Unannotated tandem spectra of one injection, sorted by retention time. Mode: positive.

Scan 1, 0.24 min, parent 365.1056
m/e  RelativeIntensity
365.105  100.0
214.005  11.7
203.057  5.7
198.862  7.7
196.864  9.4
191.076  14.3
191.041  19.2
138.907  9.9
134.019  5.1
80.944  5.5

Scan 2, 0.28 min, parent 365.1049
m/e  RelativeIntensity
365.106  100.0
258.816  4.9
256.821  4.1
254.827  4.8
214.006  11.6
198.864  7.4
191.042  13.1
185.041  6.8
138.906  4.3
135.002  9.7
80.948  6.4

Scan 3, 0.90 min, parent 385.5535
m/e  RelativeIntensity
339.245  4.4
330.189  7.8
323.149  9.6
302.201  5.8
266.128  6.6
249.097  4.8
244.128  7.2
238.130  5.0
235.117  33.5
232.127  6.5
231.124  27.4
211.146  4.2
188.066  7.9
186.108  4.2
183.147  9.4
155.094  8.6
152.139  5.9
147.075  10.0
130.049  4.5
129.102  11.0
110.071  100.0
70.066  8.5

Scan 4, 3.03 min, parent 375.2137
m/e  RelativeIntensity
303.093  12.9
301.102  14.3
288.203  10.9
271.174  6.4
247.055  9.9
245.059  5.1
229.043  8.0
227.047  14.7
211.034  12.9
209.041  9.8
202.052  8.3
201.050  100.0
200.141  4.9
200.056  5.0
199.055  84.8
183.041  22.3
181.044  29.6
175.117  14.0
165.029  5.0
129.100  4.8
103.052  4.8
86.097  6.5

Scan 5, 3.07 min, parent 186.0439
m/e  RelativeIntensity
177.021  30.7
159.011  10.1
131.050  6.4
130.029  12.4
125.037  9.3
121.023  18.6
116.031  35.8
109.023  6.8
108.033  16.7
107.025  100.0
105.068  9.2
105.038  10.9
104.061  42.9
103.053  52.8
99.029  8.7
98.020  28.3
95.050  7.5
89.016  5.4
79.055  7.0
78.049  4.6

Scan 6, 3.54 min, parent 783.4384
m/e  RelativeIntensity
783.436  100.0
778.098  19.9
777.763  27.9
777.427  21.5
740.069  25.8
739.734  23.3
701.724  17.0
701.386  15.9
647.389  35.3
646.887  53.5
583.001  17.9
582.668  22.7
550.316  16.5
549.980  31.5
549.645  37.4
519.315  18.5
359.120  15.4
355.162  22.9
246.144  24.6
244.091  26.8
229.117  15.5
228.135  15.5

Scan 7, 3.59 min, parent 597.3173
m/e  RelativeIntensity
597.316  30.7
519.317  43.6
491.321  22.4
471.219  29.5
358.135  81.0
351.237  15.4
341.105  15.9
324.082  14.0
254.158  12.7
251.156  38.1
246.163  19.8
244.093  100.0
231.124  31.6
228.135  12.2
227.067  12.2
226.084  14.1
216.098  30.5
200.139  28.5
199.071  14.1
183.150  16.5
129.100  16.7
110.071  39.3

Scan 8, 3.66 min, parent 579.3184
m/e  RelativeIntensity
542.347  6.3
541.346  20.2
429.264  5.7
428.261  24.6
421.172  12.3
411.235  12.6
371.238  5.5
369.237  7.1
354.214  10.6
293.132  6.9
292.129  40.0
275.102  11.7
264.134  6.8
258.107  7.7
258.076  5.5
197.128  10.5
182.100  5.7
181.097  48.8
175.119  8.4
169.133  16.7
137.078  9.6
136.075  100.0

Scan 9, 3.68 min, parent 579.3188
m/e  RelativeIntensity
541.346  17.4
428.262  20.3
421.172  7.8
411.235  12.7
369.238  5.4
354.213  11.4
293.132  4.9
292.129  31.8
275.103  9.7
258.108  6.5
258.077  5.2
230.113  5.0
202.086  4.7
197.129  11.6
182.100  5.6
181.097  46.3
175.118  11.5
169.133  19.4
155.081  6.6
147.044  5.3
137.079  10.4
136.075  100.0

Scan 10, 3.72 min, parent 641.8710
m/e  RelativeIntensity
245.132  13.3
244.129  100.0
227.102  8.3
216.135  4.8
216.098  4.3
201.123  8.4
173.128  14.0
147.076  22.3
130.048  4.1
129.101  3.1
70.066  3.7

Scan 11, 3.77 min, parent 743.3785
m/e  RelativeIntensity
659.326  10.4
658.828  23.8
658.327  31.3
617.294  11.0
457.265  23.9
421.172  38.6
328.223  100.0
292.129  51.4
280.166  9.6
275.101  9.5
261.123  18.5
233.129  46.7
231.170  20.5
218.113  13.0
201.087  15.3
200.102  12.8
197.128  44.8
181.097  24.2
171.113  8.9
169.134  35.2
143.118  18.8
136.075  40.8

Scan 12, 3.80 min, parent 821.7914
m/e  RelativeIntensity
821.792  100.0
720.440  20.0
624.408  21.5
574.864  20.2
574.362  28.8
525.329  23.4
524.829  18.5
524.319  32.5
428.286  67.4
425.251  28.2
400.291  19.5
369.250  40.9
354.214  36.8
315.202  75.0
297.192  35.8
256.165  17.7
226.119  31.3
218.113  26.0
216.134  83.9
201.087  25.3
200.103  28.3
129.102  75.0

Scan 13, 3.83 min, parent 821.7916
m/e  RelativeIntensity
821.792  75.2
624.406  24.2
524.319  32.1
473.249  20.0
429.289  27.5
428.288  68.0
425.247  25.3
374.171  21.6
369.250  35.2
354.211  29.3
351.206  29.2
341.255  19.9
315.201  79.1
297.192  34.6
226.119  37.1
218.115  30.1
217.134  28.6
216.135  100.0
201.091  24.0
200.104  37.5
198.125  21.2
129.102  87.7

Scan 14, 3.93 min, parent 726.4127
m/e  RelativeIntensity
524.327  47.9
425.257  58.3
357.219  22.3
356.199  26.7
354.218  51.6
335.181  19.6
310.218  20.3
260.164  30.6
244.140  19.8
243.140  36.8
233.132  21.4
226.120  69.6
221.094  28.6
213.163  43.5
198.127  22.1
197.130  52.6
185.167  100.0
169.136  93.5
147.077  69.8
130.051  41.3
129.104  23.9
86.098  32.6

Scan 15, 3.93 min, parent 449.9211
m/e  RelativeIntensity
333.195  16.3
326.175  31.2
276.157  18.7
258.149  21.4
245.130  37.2
240.137  17.2
228.108  13.8
227.106  81.9
218.139  19.4
217.136  100.0
199.110  52.7
186.126  46.1
171.114  15.8
169.099  14.9
143.119  35.6
141.104  11.9
130.105  11.9
129.104  85.1
120.082  81.0
84.083  16.1
72.083  15.8
70.067  21.9

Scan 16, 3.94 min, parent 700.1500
m/e  RelativeIntensity
700.149  18.4
654.618  40.6
654.369  79.1
654.120  71.0
653.870  38.6
389.186  47.5
384.730  27.3
355.200  35.2
354.219  24.0
284.143  29.7
256.146  24.2
244.169  81.6
226.121  94.4
198.126  32.8
185.132  27.3
157.136  100.0
147.115  23.4
136.078  37.7
129.104  89.0
115.088  33.3
110.072  24.5
86.098  19.7

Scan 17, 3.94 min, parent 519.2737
m/e  RelativeIntensity
451.271  12.0
434.245  9.8
284.143  24.7
275.154  8.8
266.129  20.7
261.126  15.5
256.148  20.8
249.102  11.9
239.154  22.8
235.147  24.0
233.131  23.6
230.152  9.3
226.157  18.8
221.107  11.3
181.101  14.5
159.094  10.1
136.077  100.0
129.104  78.3
110.073  29.1
86.098  13.7
84.083  15.5
70.067  12.7

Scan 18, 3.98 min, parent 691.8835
m/e  RelativeIntensity
662.387  45.9
647.882  30.8
647.379  75.8
646.878  100.0
633.382  21.1
632.881  26.3
583.329  23.6
582.994  38.1
582.659  34.8
550.306  40.4
549.972  67.9
549.637  70.8
548.346  22.5
519.307  48.3
506.958  24.1
435.264  26.8
422.257  21.1
355.156  44.7
322.183  24.8
244.089  25.2
226.114  39.6
86.096  25.0

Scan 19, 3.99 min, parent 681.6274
m/e  RelativeIntensity
662.387  100.0
647.381  37.0
646.875  61.0
632.880  35.4
569.321  60.1
568.983  49.9
548.348  54.8
536.635  35.3
536.298  78.3
535.962  57.7
519.307  65.8
491.316  38.0
488.790  32.9
435.265  63.9
322.183  48.2
266.120  31.1
244.089  59.4
231.122  38.6
227.099  77.2
226.079  32.1
110.068  39.8
86.096  61.1

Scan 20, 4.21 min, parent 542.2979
m/e  RelativeIntensity
473.240  11.1
460.748  17.1
450.271  19.9
445.244  12.4
374.172  16.2
351.203  37.5
338.687  12.2
326.171  50.6
245.129  36.3
227.103  94.7
219.149  30.9
218.136  13.7
217.133  100.0
204.133  26.8
199.108  38.3
169.097  13.2
147.113  11.6
143.118  22.6
141.102  15.7
129.102  26.5
120.081  82.2
70.066  16.6

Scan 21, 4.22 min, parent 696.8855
m/e  RelativeIntensity
696.887  26.9
688.880  15.9
688.380  37.3
687.881  41.6
569.338  15.7
568.837  44.6
568.333  57.9
437.204  27.5
409.207  19.6
374.172  20.3
355.162  15.2
338.135  28.7
310.213  21.4
258.108  59.9
241.083  19.5
240.097  35.5
230.113  63.7
213.087  20.0
212.103  39.1
197.128  58.2
195.076  20.1
169.134  100.0

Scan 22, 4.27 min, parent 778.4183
m/e  RelativeIntensity
778.419  50.5
770.437  11.5
769.437  24.0
730.380  11.0
632.858  9.9
617.295  9.0
573.318  8.7
568.837  19.8
568.336  29.4
422.176  13.3
421.173  57.3
310.213  9.6
293.133  17.0
292.130  100.0
275.104  20.8
264.134  12.0
258.109  15.3
197.129  21.4
181.098  52.1
169.134  24.3
136.076  80.8
116.071  8.7

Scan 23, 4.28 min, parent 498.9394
m/e  RelativeIntensity
467.758  5.8
461.276  9.8
333.190  5.6
326.173  10.6
318.181  5.6
276.155  5.6
258.143  9.0
247.145  14.0
245.130  12.2
240.133  6.5
227.104  31.7
220.154  5.2
219.150  40.7
217.133  29.1
199.107  11.0
186.125  16.3
169.097  14.8
141.101  15.0
129.102  34.7
121.084  11.0
120.081  100.0
70.067  7.7

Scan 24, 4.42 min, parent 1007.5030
m/e  RelativeIntensity
1007.505  100.0
1005.494  4.4
999.488  4.0
951.461  7.9
906.457  4.6
905.955  6.3
905.447  5.1
845.922  4.4
535.324  6.4
416.237  16.0
415.237  49.0
325.187  13.8
318.183  4.6
212.150  5.5
212.103  16.5
211.144  30.7
205.096  4.1
188.071  4.2
183.149  17.5
129.100  4.0
86.096  4.8
70.068  5.3

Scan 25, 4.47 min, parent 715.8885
m/e  RelativeIntensity
715.889  41.4
672.880  10.3
672.362  11.2
662.399  15.8
526.282  10.0
498.292  10.1
413.204  35.3
392.197  15.6
385.210  18.1
326.173  20.3
322.189  15.1
315.137  17.9
314.135  100.0
296.127  9.6
227.102  29.6
217.133  8.9
201.123  10.9
199.110  21.3
185.093  48.1
167.081  10.2
157.097  32.2
120.081  10.6

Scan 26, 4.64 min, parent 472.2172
m/e  RelativeIntensity
472.217  29.3
425.182  5.3
423.188  3.8
399.185  7.5
398.683  22.6
389.673  3.7
375.677  3.5
349.148  14.4
341.152  3.9
340.143  14.2
327.147  8.9
326.145  100.0
319.152  3.5
317.140  9.3
294.132  6.2
285.129  15.8
284.132  6.1
275.140  3.6
262.125  8.9
222.104  3.6
166.086  4.9
120.081  36.5

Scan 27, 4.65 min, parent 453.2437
m/e  RelativeIntensity
387.241  4.8
342.183  4.9
326.171  15.3
316.165  4.7
298.179  4.8
268.168  10.4
246.131  6.4
245.130  36.3
228.105  7.8
227.104  54.8
218.137  7.7
217.134  65.2
199.109  26.2
171.113  10.2
169.098  9.2
167.088  5.4
166.086  39.4
143.118  15.5
121.084  8.8
120.081  100.0
72.082  8.9
70.067  13.1

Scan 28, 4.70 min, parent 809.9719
m/e  RelativeIntensity
809.972  100.0
801.969  32.0
801.468  53.9
800.967  48.7
682.423  34.1
681.922  66.5
681.421  77.8
567.316  21.6
454.231  19.4
437.205  37.8
409.210  26.1
342.240  55.9
338.136  28.2
310.213  25.7
258.109  74.2
240.098  36.8
230.114  65.4
212.103  26.2
211.144  25.3
197.129  56.0
183.149  25.7
169.134  79.9

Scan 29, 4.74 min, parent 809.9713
m/e  RelativeIntensity
809.971  100.0
801.969  29.8
801.467  49.1
800.966  49.8
682.423  31.2
681.921  66.1
681.420  80.7
567.315  22.4
437.206  40.3
409.209  25.8
355.162  24.0
342.240  66.2
338.136  34.6
310.213  30.0
258.109  86.8
240.098  42.7
230.113  80.1
212.103  26.9
211.146  27.0
197.129  59.3
183.149  26.5
169.134  90.7

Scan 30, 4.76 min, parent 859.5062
m/e  RelativeIntensity
859.507  100.0
851.504  25.8
851.002  42.6
850.501  41.3
731.957  19.6
731.456  39.0
730.955  44.6
616.375  20.7
615.873  27.6
567.316  18.1
559.331  14.8
454.231  16.4
441.309  24.5
437.206  22.9
310.213  15.0
258.109  49.9
240.098  18.4
231.171  22.9
230.114  36.5
211.145  14.7
197.129  25.8
169.134  33.3

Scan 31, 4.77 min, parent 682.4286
m/e  RelativeIntensity
624.393  15.3
567.847  25.6
567.345  37.6
511.806  15.1
511.306  52.1
510.804  66.3
462.782  15.4
462.280  24.8
461.770  16.5
461.269  30.4
448.279  16.9
447.273  17.6
441.307  24.2
404.728  34.8
324.228  17.7
231.171  76.8
213.161  45.4
211.145  38.0
185.166  100.0
183.150  37.4
86.097  44.3
70.067  16.3

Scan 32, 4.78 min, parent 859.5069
m/e  RelativeIntensity
859.507  100.0
851.503  27.2
851.003  44.7
850.501  43.8
731.958  21.6
731.457  41.8
730.955  46.8
616.375  23.7
615.874  30.9
567.316  19.5
559.331  18.0
454.232  18.1
441.310  28.1
437.206  26.9
409.210  17.5
310.214  18.1
258.109  56.7
240.099  22.8
231.171  25.9
230.114  44.7
197.129  33.0
169.134  43.0

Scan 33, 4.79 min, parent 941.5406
m/e  RelativeIntensity
941.541  100.0
883.001  14.3
882.499  14.1
826.960  8.5
826.459  16.9
825.957  17.5
731.457  14.5
730.956  18.5
730.380  16.8
617.296  10.6
615.873  9.9
441.309  19.6
422.177  10.1
421.174  44.8
292.130  54.2
275.104  8.9
231.171  11.7
211.145  10.1
197.129  8.9
181.098  18.8
169.134  8.7
136.076  31.3

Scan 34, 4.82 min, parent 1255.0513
m/e  RelativeIntensity
1152.703  4.4
1151.699  6.8
943.046  8.3
942.544  23.6
942.043  55.8
941.541  99.5
941.040  100.0
883.503  4.5
883.002  8.9
882.500  9.5
826.960  4.2
826.459  8.4
825.957  10.1
795.478  4.6
731.458  7.7
730.956  9.1
730.382  8.7
617.296  4.3
441.310  9.0
421.174  17.3
292.130  15.5
136.076  5.7

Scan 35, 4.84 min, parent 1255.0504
m/e  RelativeIntensity
1152.702  4.6
1151.699  7.4
943.045  7.7
942.543  22.8
942.042  56.1
941.541  100.0
941.039  99.0
883.504  4.7
883.001  9.0
882.499  9.6
826.960  4.5
826.458  9.4
825.957  10.3
795.477  4.6
731.457  7.8
730.955  9.8
730.380  9.3
617.296  5.0
441.310  10.2
421.174  19.2
292.130  17.2
136.076  6.7

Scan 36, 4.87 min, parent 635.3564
m/e  RelativeIntensity
587.345  4.1
421.173  10.4
293.133  4.7
292.131  30.2
275.104  10.3
264.133  4.1
258.106  6.6
258.079  4.7
231.171  11.5
230.116  5.7
211.144  4.8
202.087  3.7
197.129  9.5
187.144  4.6
183.150  7.6
181.098  39.6
169.135  12.8
147.043  5.9
137.077  8.1
136.076  100.0
86.096  8.4
70.066  4.2

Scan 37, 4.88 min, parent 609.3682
m/e  RelativeIntensity
515.381  6.0
514.376  12.1
491.261  5.9
401.287  12.8
371.199  9.6
353.184  6.2
334.178  21.8
288.204  17.8
271.182  12.5
258.109  12.4
249.163  15.2
242.153  8.2
240.096  5.3
221.092  8.9
215.139  7.1
203.114  6.2
193.097  15.4
181.098  5.3
137.079  23.0
136.075  100.0
115.088  7.3
86.098  31.3

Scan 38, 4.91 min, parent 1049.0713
m/e  RelativeIntensity
888.476  8.3
887.470  18.8
807.415  11.0
806.411  27.4
788.402  9.0
737.382  9.0
736.378  35.2
735.375  93.5
570.296  18.1
562.307  18.0
534.309  9.4
492.255  20.1
491.252  100.0
471.226  17.4
415.236  10.4
326.172  33.3
318.183  9.5
316.167  10.0
245.129  13.3
227.103  23.8
217.134  11.8
120.081  8.2

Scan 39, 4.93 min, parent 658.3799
m/e  RelativeIntensity
638.350  10.7
584.329  13.5
583.328  34.3
555.332  7.5
486.273  11.5
472.291  7.7
455.266  19.6
427.274  11.4
409.248  7.2
358.211  6.6
342.182  24.2
308.196  9.4
246.116  10.1
245.114  100.0
217.133  11.1
211.146  17.0
197.128  6.1
195.113  7.5
183.151  9.6
169.133  9.5
120.081  9.4
70.067  7.9

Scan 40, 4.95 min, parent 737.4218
m/e  RelativeIntensity
672.321  9.8
615.831  11.4
615.330  13.9
607.318  7.9
567.304  7.3
566.802  11.4
510.263  8.5
461.738  8.9
365.192  6.8
343.244  19.8
342.240  100.0
316.152  12.0
251.149  7.8
245.187  17.7
217.083  31.6
212.148  6.8
211.145  53.8
189.088  10.2
184.153  8.5
183.150  58.8
110.071  11.3
70.067  11.2

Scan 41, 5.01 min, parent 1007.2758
m/e  RelativeIntensity
1005.588  18.5
1005.546  17.3
1005.094  22.1
1004.589  23.3
647.340  13.7
555.208  28.6
528.286  30.6
527.285  100.0
526.274  12.5
430.229  16.0
426.171  18.6
421.174  13.2
395.232  15.0
342.240  12.0
323.173  23.1
270.113  41.7
245.115  15.1
226.119  14.0
211.145  11.1
183.150  13.6
136.075  13.6
120.081  24.4

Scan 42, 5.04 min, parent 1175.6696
m/e  RelativeIntensity
1152.703  56.5
1151.698  89.7
1094.680  61.7
1080.926  62.3
1080.596  77.3
1080.262  87.2
1079.924  49.8
902.842  50.6
902.175  42.0
865.153  44.3
864.816  46.5
864.478  43.2
815.459  41.7
731.456  87.4
730.956  100.0
441.310  96.4
428.285  65.2
258.109  40.8
231.172  52.2
197.128  43.5
136.076  51.9
120.081  47.8

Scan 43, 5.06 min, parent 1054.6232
m/e  RelativeIntensity
1054.624  100.0
996.087  11.2
995.581  9.3
956.547  11.8
939.541  13.0
939.041  11.7
843.464  8.6
730.956  9.3
648.344  19.5
647.342  51.6
619.348  12.1
534.258  13.0
518.300  19.9
441.309  25.8
421.173  25.7
405.215  8.6
390.240  13.9
292.130  26.1
258.109  12.0
227.176  24.6
199.181  13.1
136.076  18.5

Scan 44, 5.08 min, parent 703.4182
m/e  RelativeIntensity
683.399  19.1
647.341  37.7
534.262  15.4
518.301  16.0
421.172  38.1
405.211  17.5
390.241  19.9
293.134  18.0
292.130  69.9
258.110  29.0
232.174  19.9
231.171  66.9
227.176  79.7
211.145  25.9
199.181  67.4
197.130  20.5
183.149  35.7
181.097  36.0
169.133  24.7
136.076  100.0
86.097  69.5
70.066  20.7

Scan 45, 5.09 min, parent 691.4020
m/e  RelativeIntensity
642.434  8.5
638.353  6.6
584.325  7.8
583.326  18.5
469.247  6.2
455.266  13.6
371.193  6.1
344.183  19.0
342.182  10.7
334.177  24.1
288.204  9.0
277.154  26.5
250.163  7.9
249.160  54.1
245.129  6.9
229.117  5.8
227.103  17.3
211.145  7.0
199.107  9.7
137.079  11.0
136.076  100.0
86.096  9.0

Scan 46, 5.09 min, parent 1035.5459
m/e  RelativeIntensity
942.830  15.8
927.505  12.9
926.501  20.8
922.466  14.2
673.337  15.8
641.372  31.4
640.368  100.0
583.325  21.0
543.316  15.5
526.273  17.9
491.262  32.0
410.205  32.0
395.229  18.8
393.197  12.8
392.194  53.1
345.185  15.1
344.183  63.0
323.173  36.7
296.162  12.9
295.142  14.0
212.140  12.7
120.082  23.2

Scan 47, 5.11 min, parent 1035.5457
m/e  RelativeIntensity
927.504  15.0
926.503  27.4
922.473  14.1
673.339  18.1
641.372  32.1
640.368  100.0
583.326  25.3
543.316  14.5
526.272  18.6
509.275  12.4
491.263  34.9
410.204  29.7
395.231  21.1
393.196  12.6
392.194  52.9
344.183  76.7
323.172  43.2
296.162  14.8
295.140  12.4
227.104  13.9
226.119  17.8
120.081  33.1

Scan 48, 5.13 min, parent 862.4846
m/e  RelativeIntensity
862.485  100.0
812.950  4.0
812.447  4.7
792.956  4.0
754.886  6.0
742.448  4.0
735.910  3.9
607.310  5.7
580.649  4.0
550.289  10.9
441.309  12.4
438.209  6.7
437.205  26.6
409.209  15.0
338.136  13.0
324.228  4.7
231.170  17.2
211.144  7.8
197.129  3.9
183.150  7.0
169.134  14.8
86.097  5.2

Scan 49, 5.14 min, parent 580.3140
m/e  RelativeIntensity
576.778  28.6
567.771  33.4
537.278  37.7
514.273  31.0
500.286  48.0
499.243  38.8
478.237  36.2
457.732  31.7
424.887  28.7
424.217  76.9
338.136  31.2
241.082  33.8
213.086  44.5
197.128  42.5
195.077  47.9
169.135  100.0
167.081  38.8
86.098  44.0
70.067  51.2

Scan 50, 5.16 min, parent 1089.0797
m/e  RelativeIntensity
787.438  9.3
673.341  12.8
641.373  40.8
640.370  100.0
543.315  15.7
527.282  11.0
526.273  17.6
509.273  13.0
491.264  33.5
410.204  34.1
395.230  16.9
393.196  12.7
392.194  46.3
323.174  35.0
296.162  9.4
295.178  10.5
226.119  9.9
215.140  13.9
212.141  9.9
187.145  22.1
187.108  9.1
120.081  19.4

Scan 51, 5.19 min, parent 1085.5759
m/e  RelativeIntensity
942.826  20.9
841.490  23.2
840.486  52.0
673.339  33.7
641.372  30.7
640.368  82.2
622.358  24.1
526.271  40.3
509.275  31.3
492.267  22.3
491.263  71.1
410.206  64.8
395.230  40.0
393.196  22.2
392.194  100.0
323.173  68.8
296.161  25.1
226.119  23.5
219.134  23.0
215.140  21.9
187.145  61.6
120.082  69.6

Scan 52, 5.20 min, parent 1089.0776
m/e  RelativeIntensity
943.162  18.0
942.827  19.4
841.489  21.2
840.487  41.9
673.341  28.4
641.373  28.7
640.369  84.0
622.359  22.2
526.273  29.4
509.276  26.8
491.264  55.3
410.205  62.7
395.230  35.8
393.197  17.9
392.195  100.0
323.173  61.6
296.161  18.5
295.142  18.2
226.119  18.6
219.135  22.5
187.145  37.9
120.081  48.7

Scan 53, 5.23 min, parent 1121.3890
m/e  RelativeIntensity
1103.618  18.2
1094.679  19.1
1069.119  20.2
1012.576  23.0
795.413  18.1
794.411  72.9
665.369  26.9
640.367  22.0
537.309  23.6
534.258  19.9
509.313  18.6
441.308  42.7
421.174  30.7
405.216  21.9
374.245  81.1
292.131  26.6
261.161  100.0
258.109  18.4
233.166  37.7
211.145  17.6
136.075  16.1
120.080  19.5

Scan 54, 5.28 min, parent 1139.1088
m/e  RelativeIntensity
1014.544  23.6
1014.210  25.8
841.489  44.8
840.485  97.3
673.340  26.2
622.358  42.6
526.271  32.5
509.271  39.8
492.265  25.5
491.262  90.1
410.206  72.6
395.230  29.5
393.194  22.1
392.195  100.0
332.220  28.3
323.174  71.8
295.141  22.1
219.134  42.2
212.141  20.4
201.124  23.8
187.146  36.7
120.081  39.1

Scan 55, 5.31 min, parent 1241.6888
m/e  RelativeIntensity
1241.689  64.0
1152.702  53.0
1151.697  100.0
1132.080  66.7
1131.581  88.2
1131.075  64.6
921.498  73.4
920.997  57.9
864.956  66.7
864.458  74.0
807.912  65.6
779.404  47.0
734.375  72.3
731.457  70.2
730.956  86.1
649.827  47.5
649.323  55.8
583.326  59.7
475.224  62.4
441.309  87.9
261.126  43.3
211.146  46.1

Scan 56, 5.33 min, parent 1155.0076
m/e  RelativeIntensity
1152.700  42.2
1151.701  70.5
1118.583  59.1
1118.250  77.5
1117.915  66.6
1074.906  47.0
1074.570  56.7
1074.236  76.4
943.494  50.9
943.163  68.2
942.828  86.9
942.493  75.1
922.469  42.0
872.786  45.8
731.457  56.2
730.956  71.4
673.340  49.8
441.308  41.9
395.231  60.7
231.172  86.7
136.076  56.1
120.081  100.0

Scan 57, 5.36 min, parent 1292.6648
m/e  RelativeIntensity
1219.590  8.7
1218.599  16.8
893.424  10.2
787.437  9.4
642.372  10.4
641.370  31.4
640.369  100.0
543.320  9.5
526.273  8.7
509.273  10.5
491.265  13.9
410.204  15.4
395.233  11.9
392.191  12.1
358.144  10.3
323.172  16.4
261.091  11.9
245.127  20.0
233.098  25.3
226.157  13.5
217.134  17.8
216.098  8.6

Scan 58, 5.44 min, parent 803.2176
m/e  RelativeIntensity
792.780  8.1
792.440  10.0
792.110  16.0
749.417  7.9
648.614  8.2
624.409  14.3
574.868  10.6
574.366  12.6
524.319  8.2
428.290  26.6
369.251  10.5
315.205  25.6
261.162  20.8
245.186  27.3
233.166  29.2
226.120  11.9
216.134  29.4
213.159  8.0
129.102  19.5
121.084  11.1
120.081  100.0
86.098  26.0

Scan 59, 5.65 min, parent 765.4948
m/e  RelativeIntensity
765.492  6.7
635.401  4.3
634.399  8.3
606.405  5.1
522.318  7.5
521.314  20.0
494.322  4.0
493.320  10.9
487.330  5.8
408.230  9.0
392.255  5.1
375.248  13.8
374.246  62.0
329.224  4.3
262.163  19.2
261.161  100.0
245.186  10.0
234.168  7.0
233.166  54.7
227.176  4.0
120.081  16.0
86.098  5.9

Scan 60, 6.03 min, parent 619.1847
m/e  RelativeIntensity
558.019  35.2
541.013  9.3
540.007  100.0
478.983  3.4
477.990  37.9
475.997  23.6
457.987  5.7
455.988  16.2
415.971  12.1
413.977  11.6
411.982  3.6
395.963  3.1
393.973  15.2
353.954  4.4
352.942  3.1
351.959  5.4
349.966  4.0
333.949  3.7
331.954  10.2
291.939  3.9
290.928  3.5
289.944  4.0

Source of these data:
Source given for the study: food fermentation metagenome
Instrument: maXis
Preparation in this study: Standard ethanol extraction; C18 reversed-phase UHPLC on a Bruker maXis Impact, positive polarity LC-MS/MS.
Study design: Untargeted metabolomics of a wide range of commercial cheeses from the Global FoodOmics project, extracted with ethanol. The design compares cheese types and styles, with blanks and standards as controls.
Material: bloomy cheese
Food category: Cheese_blend_of_milks_soft_bloomy
Extract: ethanol
Method: C18 RP-UHPLC, positive, maXis Impact
Study: GFOP - Food - Plate7 cheese
MassIVE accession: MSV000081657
